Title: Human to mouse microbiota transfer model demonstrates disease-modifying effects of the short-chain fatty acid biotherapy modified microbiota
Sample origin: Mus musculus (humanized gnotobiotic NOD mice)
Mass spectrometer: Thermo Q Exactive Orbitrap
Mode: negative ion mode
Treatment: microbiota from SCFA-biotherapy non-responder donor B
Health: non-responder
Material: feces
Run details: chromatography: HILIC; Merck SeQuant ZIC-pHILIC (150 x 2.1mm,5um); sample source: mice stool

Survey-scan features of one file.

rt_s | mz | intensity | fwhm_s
363 | 502.324 | 4.5e5 | 6
363 | 368.134 | 4.5e5 | 30
363 | 334.129 | 4.4e5 | 20
363 | 102.064 | 4.3e5 | 31
363 | 485.220 | 4.3e5 | 19
363 | 127.076 | 4.1e5 | 20
363 | 346.093 | 4.0e5 | 23
363 | 243.160 | 4.0e5 | 17
363 | 203.092 | 3.6e5 | 14
363 | 227.139 | 3.3e5 | 22
363 | 229.119 | 3.1e5 | 35
363 | 540.255 | 3.1e5 | 6
363 | 237.040 | 3.0e6 | 22
363 | 131.071 | 2.9e6 | 17
363 | 236.056 | 2.6e6 | 22
363 | 395.098 | 2.0e6 | 91
363 | 294.098 | 2.0e6 | 25
363 | 184.061 | 2.0e6 | 73
363 | 295.130 | 1.9e6 | 12
363 | 186.077 | 1.8e6 | 25
363 | 196.061 | 1.8e6 | 29
363 | 247.119 | 1.4e6 | 34
363 | 217.108 | 1.2e6 | 23
363 | 240.060 | 1.1e6 | 54
363 | 313.092 | 9.1e5 | 28
363 | 231.051 | 8.0e5 | 26
363 | 381.191 | 7.8e5 | 17
363 | 144.045 | 7.6e5 | 15
363 | 353.172 | 7.2e5 | 10
363 | 123.045 | 7.1e5 | 38
363 | 284.126 | 5.7e5 | 60
363 | 153.056 | 5.3e5 | 38
363 | 250.108 | 5.2e5 | 41
363 | 205.071 | 5.2e5 | 45
363 | 137.061 | 5.1e5 | 30
363 | 281.139 | 4.8e5 | 26
363 | 458.275 | 4.7e5 | 6
363 | 383.097 | 4.6e5 | 18
363 | 375.145 | 4.2e5 | 5
363 | 137.024 | 4.0e5 | 15
363 | 239.103 | 3.8e5 | 11
363 | 202.018 | 3.8e5 | 15
363 | 268.119 | 3.8e5 | 45
363 | 315.182 | 3.7e5 | 5
363 | 196.094 | 3.6e5 | 9
364 | 217.071 | 1.5e6 | 41
364 | 221.045 | 1.4e6 | 39
364 | 103.040 | 9.0e5 | 25
364 | 285.097 | 8.8e5 | 35
364 | 151.040 | 7.9e5 | 63
364 | 254.066 | 5.5e5 | 30
364 | 153.019 | 5.4e5 | 31
364 | 396.129 | 4.4e5 | 35
364 | 228.060 | 4.4e5 | 49
364 | 364.140 | 4.0e5 | 23
364 | 258.098 | 3.8e5 | 22
364 | 284.077 | 3.8e5 | 28
364 | 298.128 | 3.5e5 | 9
364 | 309.061 | 3.5e5 | 45
365 | 245.066 | 2.3e6 | 40
365 | 378.118 | 1.7e6 | 23
365 | 181.050 | 8.4e5 | 28
365 | 248.058 | 7.4e5 | 26
365 | 195.066 | 6.4e5 | 41
365 | 340.139 | 4.3e5 | 74
365 | 421.160 | 3.7e5 | 11
365 | 434.145 | 3.6e5 | 18
366 | 215.140 | 3.3e5 | 24
366 | 150.056 | 3.1e5 | 33
367 | 112.977 | 4.9e5 | 5
367 | 301.092 | 4.9e5 | 33
367 | 367.151 | 3.2e5 | 15
368 | 288.156 | 3.4e5 | 21
370 | 231.135 | 8.7e5 | 68
370 | 319.082 | 3.5e5 | 9
370 | 215.048 | 3.4e5 | 7
370 | 242.220 | 3.1e5 | 36
370 | 307.070 | 3.1e5 | 15
371 | 343.103 | 1.8e6 | 49
371 | 353.049 | 7.1e5 | 52
371 | 253.050 | 4.8e5 | 62
372 | 190.054 | 1.7e6 | 84
372 | 198.077 | 1.0e6 | 91
372 | 242.066 | 7.0e5 | 47
372 | 303.072 | 4.4e5 | 35
372 | 310.129 | 3.3e5 | 25
373 | 329.103 | 4.2e5 | 37
373 | 269.098 | 3.4e5 | 31
374 | 223.109 | 3.8e5 | 57
376 | 305.043 | 3.2e5 | 36
377 | 100.985 | 2.1e6 | 136
377 | 188.093 | 4.0e5 | 47
378 | 310.092 | 1.1e6 | 57
389 | 186.041 | 3.7e5 | 29
394 | 282.138 | 1.4e6 | 39
401 | 144.975 | 9.0e5 | 133
404 | 106.041 | 6.4e5 | 4
409 | 108.996 | 4.4e5 | 67
412 | 106.041 | 9.2e5 | 8
424 | 94.980 | 1.5e6 | 40
427 | 122.967 | 3.2e5 | 80
437 | 106.041 | 2.6e6 | 4
437 | 107.036 | 4.0e5 | 8
437 | 109.040 | 3.7e5 | 18
439 | 135.971 | 1.0e6 | 44
439 | 143.108 | 8.2e5 | 36
440 | 294.179 | 5.3e5 | 31
442 | 313.108 | 3.9e5 | 34
444 | 157.123 | 4.2e5 | 49
445 | 283.264 | 1.2e6 | 67
445 | 203.129 | 5.5e5 | 13
447 | 293.176 | 2.7e6 | 48
447 | 94.980 | 1.7e6 | 10
447 | 113.035 | 4.4e5 | 33
449 | 227.201 | 1.6e6 | 60
449 | 500.309 | 7.5e5 | 14
450 | 281.130 | 1.2e6 | 7
450 | 569.302 | 5.8e5 | 18
450 | 229.155 | 1.1e6 | 8
450 | 299.129 | 7.0e5 | 9
450 | 515.121 | 6.3e5 | 16
451 | 499.306 | 3.2e6 | 7
451 | 116.934 | 2.2e6 | 10
451 | 621.267 | 1.3e6 | 10
451 | 409.190 | 1.3e6 | 5
451 | 284.647 | 1.1e6 | 19
451 | 202.018 | 1.0e6 | 5
451 | 455.100 | 8.9e5 | 14
451 | 327.181 | 8.2e5 | 7
451 | 307.083 | 7.7e5 | 6
451 | 407.176 | 6.9e5 | 5
451 | 407.207 | 6.9e5 | 7
451 | 323.125 | 6.8e5 | 10
451 | 292.997 | 6.6e5 | 7
451 | 611.254 | 6.4e5 | 6
451 | 253.108 | 6.3e5 | 5
451 | 347.077 | 4.2e5 | 5
452 | 255.018 | 2.2e6 | 11
452 | 106.041 | 1.6e6 | 8
452 | 515.300 | 1.4e6 | 5
452 | 297.146 | 1.2e6 | 7
452 | 225.113 | 1.1e6 | 6
452 | 675.304 | 1.0e6 | 5
452 | 309.146 | 7.3e5 | 5
452 | 375.144 | 7.2e5 | 5
452 | 239.129 | 6.6e5 | 5
452 | 289.111 | 6.5e5 | 9
452 | 232.060 | 6.3e5 | 5
452 | 265.037 | 5.3e5 | 8
452 | 129.092 | 4.4e5 | 6
453 | 214.610 | 9.1e5 | 4
453 | 941.508 | 8.0e5 | 9
453 | 255.123 | 7.9e5 | 5
453 | 486.223 | 7.3e5 | 5
453 | 402.195 | 7.2e5 | 5
453 | 226.108 | 6.2e5 | 4
453 | 428.236 | 5.8e5 | 5
453 | 315.051 | 5.2e5 | 6
454 | 125.900 | 1.2e6 | 5
454 | 259.046 | 7.6e5 | 5
455 | 237.124 | 3.1e6 | 11
455 | 123.902 | 2.2e6 | 6
456 | 309.061 | 2.9e6 | 8
456 | 299.149 | 2.5e6 | 7
456 | 277.121 | 2.1e6 | 11
456 | 345.135 | 1.7e6 | 4
457 | 141.019 | 3.0e6 | 6
457 | 281.066 | 3.0e6 | 11
457 | 309.098 | 2.9e6 | 9
457 | 223.108 | 2.9e6 | 9
457 | 204.033 | 2.6e6 | 8
457 | 376.103 | 2.6e6 | 10
457 | 196.595 | 2.6e6 | 7
457 | 364.103 | 2.6e6 | 8
457 | 332.123 | 2.4e6 | 6
457 | 397.113 | 2.3e6 | 10
457 | 201.077 | 2.3e6 | 8
457 | 259.119 | 2.3e6 | 11
457 | 320.134 | 2.2e6 | 11
457 | 197.082 | 2.1e6 | 13
457 | 237.077 | 2.1e6 | 7
457 | 283.046 | 1.8e6 | 9
457 | 323.659 | 1.6e6 | 4
457 | 155.035 | 1.6e6 | 13
458 | 340.139 | 3.3e6 | 6
458 | 234.077 | 3.3e6 | 7
458 | 336.108 | 3.3e6 | 8
458 | 167.071 | 3.2e6 | 5
458 | 413.109 | 3.2e6 | 20
458 | 368.134 | 3.1e6 | 7
458 | 167.035 | 3.1e6 | 5
458 | 282.098 | 3.0e6 | 7
458 | 266.103 | 2.9e6 | 10
458 | 296.113 | 2.9e6 | 13
458 | 365.135 | 2.8e6 | 7
458 | 157.050 | 2.7e6 | 7
458 | 362.124 | 2.7e6 | 7
458 | 235.061 | 2.5e6 | 7
458 | 352.103 | 2.5e6 | 10
458 | 297.097 | 2.5e6 | 8
458 | 271.626 | 2.5e6 | 8
458 | 389.163 | 2.3e6 | 7
458 | 383.098 | 2.3e6 | 11
458 | 321.110 | 2.0e6 | 7
458 | 361.093 | 2.0e6 | 7
458 | 109.029 | 1.9e6 | 9
458 | 320.114 | 1.9e6 | 11
458 | 340.104 | 1.9e6 | 12
458 | 456.737 | 1.8e6 | 12
458 | 262.072 | 1.8e6 | 9
458 | 131.035 | 1.8e6 | 8
458 | 357.191 | 1.7e6 | 9
458 | 207.066 | 1.6e6 | 11
458 | 389.124 | 1.6e6 | 17
458 | 328.103 | 1.6e6 | 8
458 | 284.113 | 1.5e6 | 13
458 | 263.070 | 1.5e6 | 8
458 | 126.056 | 1.5e6 | 8
458 | 371.097 | 1.4e6 | 11
458 | 363.108 | 1.3e6 | 7
458 | 357.166 | 1.2e6 | 11
459 | 393.194 | 3.3e6 | 8
459 | 151.040 | 3.2e6 | 11
459 | 339.107 | 3.2e6 | 6
459 | 366.119 | 3.2e6 | 7
459 | 171.102 | 3.1e6 | 16
459 | 250.108 | 3.0e6 | 10
459 | 264.623 | 2.9e6 | 5
459 | 396.129 | 2.9e6 | 7
459 | 170.082 | 2.8e6 | 10
459 | 280.119 | 2.8e6 | 7
459 | 331.119 | 2.8e6 | 8
459 | 284.077 | 2.8e6 | 7
459 | 394.114 | 2.8e6 | 10
459 | 212.092 | 2.8e6 | 7
459 | 411.238 | 2.7e6 | 6
459 | 383.207 | 2.7e6 | 7
459 | 425.217 | 2.6e6 | 6
459 | 310.129 | 2.6e6 | 14
459 | 219.087 | 2.5e6 | 7
459 | 244.083 | 2.5e6 | 10
459 | 297.171 | 2.4e6 | 5
459 | 943.487 | 2.4e6 | 13
459 | 248.092 | 2.4e6 | 5
459 | 619.297 | 2.4e6 | 5
459 | 289.166 | 2.3e6 | 21
459 | 201.114 | 2.3e6 | 8
459 | 123.045 | 2.3e6 | 12
459 | 301.092 | 2.3e6 | 7
459 | 300.141 | 2.3e6 | 5
459 | 260.114 | 2.3e6 | 12
459 | 318.097 | 2.3e6 | 5
459 | 235.108 | 2.3e6 | 9
459 | 300.109 | 2.3e6 | 9
459 | 153.056 | 2.3e6 | 10
459 | 351.108 | 2.3e6 | 11
459 | 151.058 | 2.2e6 | 7
459 | 429.199 | 2.2e6 | 9
459 | 385.223 | 2.2e6 | 6
459 | 360.110 | 2.2e6 | 8
459 | 305.068 | 2.1e6 | 10
459 | 265.072 | 2.1e6 | 8
459 | 115.040 | 2.1e6 | 11
459 | 326.124 | 2.1e6 | 8
459 | 211.134 | 2.1e6 | 8
459 | 339.072 | 2.1e6 | 12
459 | 275.077 | 2.0e6 | 33
459 | 315.071 | 2.0e6 | 10
459 | 365.087 | 2.0e6 | 10
459 | 233.102 | 2.0e6 | 11
459 | 200.093 | 2.0e6 | 15
459 | 215.092 | 2.0e6 | 7
459 | 279.087 | 2.0e6 | 11
459 | 293.067 | 1.9e6 | 11
459 | 314.124 | 1.9e6 | 8
459 | 261.098 | 1.7e6 | 9
459 | 482.286 | 1.7e6 | 5
459 | 276.087 | 1.7e6 | 8
459 | 217.108 | 1.7e6 | 14
459 | 154.051 | 1.7e6 | 8
459 | 258.098 | 1.7e6 | 9
459 | 200.056 | 1.7e6 | 10
459 | 272.161 | 1.6e6 | 8
459 | 231.087 | 1.6e6 | 44
459 | 281.114 | 1.6e6 | 10
459 | 185.082 | 1.5e6 | 7
459 | 89.024 | 1.5e6 | 9
459 | 94.030 | 1.3e6 | 9
459 | 349.140 | 3.2e6 | 12
459 | 203.083 | 3.2e6 | 8
459 | 540.254 | 3.2e6 | 6
459 | 227.103 | 3.0e6 | 8
459 | 475.127 | 3.0e6 | 6
459 | 263.129 | 2.8e6 | 8
459 | 235.118 | 2.8e6 | 11
459 | 299.077 | 2.8e6 | 10
459 | 318.066 | 2.7e6 | 12
459 | 533.260 | 2.7e6 | 6
459 | 222.077 | 2.6e6 | 8
459 | 178.041 | 2.6e6 | 5
459 | 150.097 | 2.5e6 | 5
459 | 322.092 | 2.4e6 | 10
459 | 339.156 | 2.3e6 | 9
459 | 489.237 | 2.3e6 | 12
459 | 304.083 | 2.3e6 | 10
459 | 159.030 | 2.3e6 | 10
459 | 154.062 | 2.3e6 | 8
459 | 208.061 | 2.2e6 | 11
459 | 448.236 | 2.2e6 | 5
459 | 292.083 | 2.2e6 | 9
459 | 246.078 | 2.1e6 | 11
459 | 319.129 | 2.1e6 | 7
459 | 236.091 | 2.1e6 | 10
459 | 230.103 | 2.1e6 | 9
459 | 200.594 | 2.1e6 | 5
459 | 265.144 | 2.0e6 | 6
459 | 349.093 | 2.0e6 | 10
459 | 162.023 | 2.0e6 | 6
459 | 467.119 | 1.9e6 | 8
459 | 243.051 | 1.9e6 | 14
459 | 315.143 | 1.8e6 | 5
459 | 409.259 | 1.8e6 | 8
459 | 349.201 | 1.7e6 | 8
459 | 361.162 | 1.7e6 | 7
459 | 225.113 | 1.6e6 | 5
459 | 362.089 | 1.6e6 | 8
459 | 601.288 | 1.6e6 | 6
459 | 267.087 | 1.6e6 | 9
459 | 194.580 | 1.5e6 | 6
459 | 290.067 | 1.5e6 | 19
459 | 338.089 | 1.5e6 | 15
459 | 229.144 | 1.5e6 | 12
460 | 255.051 | 3.1e6 | 10
460 | 211.081 | 2.9e6 | 10
460 | 266.067 | 2.8e6 | 8
460 | 225.041 | 2.6e6 | 11
460 | 209.082 | 2.6e6 | 9
460 | 182.046 | 2.5e6 | 9
460 | 260.615 | 2.4e6 | 9
460 | 235.028 | 2.4e6 | 14
460 | 216.078 | 2.4e6 | 8
460 | 373.112 | 2.3e6 | 9
460 | 189.077 | 2.2e6 | 11
460 | 183.066 | 2.0e6 | 23
460 | 229.108 | 1.9e6 | 16
460 | 345.118 | 1.9e6 | 12
460 | 145.050 | 1.7e6 | 18
460 | 194.046 | 1.7e6 | 10
460 | 171.066 | 1.7e6 | 10
460 | 357.082 | 1.7e6 | 12
460 | 279.052 | 1.4e6 | 13
460 | 137.024 | 1.4e6 | 14
460 | 167.046 | 1.3e6 | 5
461 | 247.119 | 3.0e6 | 15
461 | 303.072 | 2.7e6 | 10
461 | 256.082 | 2.6e6 | 13
461 | 312.108 | 2.5e6 | 12
461 | 247.082 | 2.4e6 | 33
461 | 285.097 | 2.3e6 | 13
461 | 421.159 | 1.6e6 | 11
461 | 195.032 | 1.6e6 | 5
462 | 230.076 | 3.2e6 | 11
462 | 144.066 | 2.1e6 | 16
462 | 214.108 | 1.7e6 | 17
462 | 168.030 | 1.5e6 | 10
462 | 245.103 | 1.4e6 | 8
462 | 265.120 | 1.2e6 | 4
462 | 401.107 | 1.1e6 | 6
463 | 329.085 | 1.8e6 | 20
463 | 298.093 | 1.2e6 | 5
463 | 322.142 | 1.1e6 | 69
463 | 230.066 | 1.0e6 | 12
463 | 327.108 | 8.7e5 | 5
464 | 220.073 | 3.0e6 | 12
464 | 277.071 | 2.7e6 | 15
464 | 260.078 | 2.1e6 | 11
464 | 345.098 | 1.5e6 | 12
464 | 178.026 | 1.4e6 | 6
464 | 412.124 | 8.2e5 | 38
464 | 306.157 | 7.9e5 | 5
464 | 443.118 | 7.7e5 | 9
465 | 609.145 | 2.2e6 | 33
465 | 198.049 | 9.0e5 | 9
465 | 152.071 | 8.0e5 | 8
465 | 282.110 | 5.3e5 | 11
466 | 414.113 | 5.5e5 | 28
466 | 317.136 | 5.4e5 | 8
467 | 361.112 | 7.6e5 | 10
467 | 134.037 | 6.0e5 | 5
468 | 289.063 | 1.7e6 | 11
468 | 274.075 | 8.8e5 | 10
468 | 188.056 | 7.5e5 | 15
468 | 158.046 | 5.4e5 | 19
468 | 466.135 | 5.3e5 | 8
469 | 285.041 | 2.2e6 | 24
469 | 387.129 | 1.0e6 | 10
469 | 313.106 | 9.1e5 | 15
469 | 457.368 | 5.9e5 | 15
469 | 491.124 | 1.5e6 | 12
469 | 137.035 | 7.3e5 | 10
